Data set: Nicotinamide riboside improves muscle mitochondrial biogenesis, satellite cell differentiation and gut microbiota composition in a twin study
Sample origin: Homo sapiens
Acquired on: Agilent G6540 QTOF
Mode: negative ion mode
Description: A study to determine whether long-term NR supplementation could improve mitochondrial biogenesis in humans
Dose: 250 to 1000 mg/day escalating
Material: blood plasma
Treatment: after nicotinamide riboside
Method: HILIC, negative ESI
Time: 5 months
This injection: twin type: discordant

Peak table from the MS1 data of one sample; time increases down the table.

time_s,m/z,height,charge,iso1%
430,569.001,9.1e2,-,-
430,294.983,9.0e2,-,-
431,733.002,8.9e2,-,-
431,587.002,8.2e2,-,-
431,709.000,8.1e2,-,-
431,318.992,9.1e2,-,-
431,338.997,8.5e2,-,-
431,681.005,8.0e2,-,-
432,352.991,1.1e3,-,-
432,418.998,9.6e2,-,-
432,394.989,9.1e2,-,-
432,348.994,8.5e2,-,-
433,520.997,7.9e2,-,-
433,552.992,7.8e2,-,-
434,659.001,8.8e2,-,-
434,420.999,8.6e2,-,-
434,250.995,8.5e2,-,-
435,522.997,8.5e2,-,-
435,582.999,8.4e2,-,-
436,324.993,1.0e3,-,-
436,450.999,8.7e2,-,-
436,506.994,8.1e2,-,-
436,358.999,1.1e3,-,-
437,615.004,8.5e2,-,-
437,368.988,8.4e2,-,-
437,569.002,8.3e2,-,-
437,382.995,8.2e2,-,-
438,356.996,1.1e3,-,-
439,456.991,1.1e3,-,-
439,548.999,9.5e2,-,-
439,533.002,9.4e2,-,-
439,433.000,9.5e2,-,-
439,400.994,8.2e2,-,-
440,581.000,8.2e2,-,-
440,468.992,8.7e2,-,-
440,633.000,8.1e2,-,-
440,473.000,8.0e2,-,-
441,466.996,1.0e3,-,-
441,278.989,8.0e2,-,-
442,318.984,1.2e3,-,-
442,350.993,9.5e2,-,-
442,370.991,9.1e2,-,-
442,452.998,8.2e2,-,-
442,394.993,7.9e2,-,-
443,370.998,8.5e2,-,-
443,336.992,8.4e2,-,-
443,244.987,9.9e2,-,-
443,552.999,8.0e2,-,-
444,490.997,8.5e2,-,-
444,420.994,8.1e2,-,-
444,640.997,7.8e2,-,-
445,559.000,8.0e2,-,-
445,484.994,8.4e2,-,-
445,448.997,8.3e2,-,-
446,488.998,8.6e2,-,-
447,434.993,9.2e2,-,-
447,396.995,8.0e2,-,-
447,520.992,7.8e2,-,-
448,430.998,8.2e2,-,-
448,300.992,1.0e3,-,-
448,384.996,9.8e2,-,-
448,518.996,8.8e2,-,-
448,488.989,8.4e2,-,-
448,456.998,7.8e2,-,-
449,604.998,8.6e2,-,-
449,450.994,8.3e2,-,-
449,537.001,8.1e2,-,-
450,455.002,8.1e2,-,-
450,294.988,1.2e3,-,-
450,314.989,9.6e2,-,-
450,392.998,8.2e2,-,-
451,440.997,8.9e2,-,-
451,406.991,8.0e2,-,-
451,258.999,7.9e2,-,-
451,567.007,9.0e2,-,-
451,472.992,7.8e2,-,-
451,410.991,7.8e2,-,-
453,352.991,7.9e2,-,-
454,160.842,1.1e3,-,-
455,162.839,1.1e3,-,-
456,458.991,8.7e2,-,-
456,132.868,8.6e2,-,-
456,465.002,8.2e2,-,-
456,504.995,8.1e2,-,-
458,244.990,1.0e3,-,-
458,637.005,8.5e2,-,-
458,470.994,8.7e2,-,-
458,490.998,8.0e2,-,-
459,294.985,1.1e3,-,-
459,348.998,1.1e3,-,-
459,444.992,8.1e2,-,-
460,716.999,8.7e2,-,-
461,344.983,9.9e2,-,-
461,438.993,8.0e2,-,-
461,423.000,1.0e3,-,-
461,436.998,9.3e2,-,-
462,285.001,8.6e2,-,-
462,376.991,8.3e2,-,-
462,308.998,1.0e3,-,-
462,406.996,9.0e2,-,-
463,500.996,1.0e3,-,-
464,473.000,9.3e2,-,-
464,632.993,8.5e2,-,-
464,568.999,8.1e2,-,-
464,420.995,7.9e2,-,-
464,244.988,1.2e3,-,-
464,390.996,9.1e2,-,-
464,439.001,8.2e2,-,-
465,490.991,9.3e2,-,-
465,526.999,7.8e2,-,-
465,418.996,8.3e2,-,-
465,322.994,7.8e2,-,-
466,584.997,1.0e3,-,-
466,455.004,1.0e3,-,-
466,581.009,8.1e2,-,-
467,468.998,9.2e2,-,-
467,661.002,7.9e2,-,-
467,374.993,1.2e3,-,-
467,130.992,9.2e2,-,-
468,338.995,9.2e2,-,-
468,400.992,8.5e2,-,-
468,250.994,8.3e2,-,-
468,286.994,7.9e2,-,-
469,454.995,8.9e2,-,-
469,519.000,8.7e2,-,-
469,314.990,9.6e2,-,-
469,280.990,8.2e2,-,-
469,505.006,8.1e2,-,-
469,549.001,7.9e2,-,-
470,376.988,8.7e2,-,-
470,552.999,9.8e2,-,-
470,406.992,9.6e2,-,-
470,308.997,9.0e2,-,-
470,434.994,8.6e2,-,-
470,522.996,8.3e2,-,-
470,442.996,7.9e2,-,-
471,326.991,1.2e3,-,-
471,394.989,8.6e2,-,-
471,550.993,8.3e2,-,-
472,456.995,9.7e2,-,-
472,450.992,8.8e2,-,-
473,356.996,1.0e3,-,-
473,532.991,8.5e2,-,-
473,879.009,8.3e2,-,-
473,487.006,8.2e2,-,-
473,348.996,7.9e2,-,-
473,396.994,7.8e2,-,-
473,256.987,7.8e2,-,-
473,244.985,8.6e2,-,-
473,442.989,8.3e2,-,-
474,314.992,1.0e3,-,-
474,440.996,8.8e2,-,-
475,531.004,9.3e2,-,-
475,578.995,8.0e2,-,-
475,314.875,9.8e2,-,-
475,238.995,8.1e2,-,-
476,452.991,9.0e2,-,-
476,454.996,8.3e2,-,-
476,368.999,9.2e2,-,-
476,438.997,8.7e2,-,-
476,471.001,8.2e2,-,-
476,794.999,8.0e2,-,-
476,464.997,7.9e2,-,-
477,326.993,1.2e3,-,-
477,599.001,9.5e2,-,-
477,513.000,8.2e2,-,-
477,620.997,8.0e2,-,-
477,488.992,7.8e2,-,-
478,324.994,9.9e2,-,-
478,370.996,8.5e2,-,-
478,528.999,7.9e2,-,-
479,244.989,1.0e3,-,-
479,388.996,8.7e2,-,-
479,344.996,7.8e2,-,-
480,499.001,1.0e3,-,-
480,468.991,8.6e2,-,-
480,630.997,8.1e2,-,-
480,616.996,7.9e2,-,-
480,633.005,7.8e2,-,-
480,318.987,9.5e2,-,-
480,478.994,8.5e2,-,-
480,761.007,8.2e2,-,-
480,423.000,8.2e2,-,-
481,426.989,9.6e2,-,-
481,344.987,8.6e2,-,-
481,455.005,8.3e2,-,-
481,436.989,8.2e2,-,-
481,372.994,8.1e2,-,-
481,354.989,8.0e2,-,-
481,374.992,1.1e3,-,-
481,350.991,1.1e3,-,-
481,408.994,9.5e2,-,-
481,308.999,8.0e2,-,-
481,701.000,7.9e2,-,-
482,601.000,9.8e2,-,-
482,462.998,8.4e2,-,-
482,546.996,8.2e2,-,-
483,376.988,9.7e2,-,-
483,226.995,9.2e2,-,-
483,524.992,8.7e2,-,-
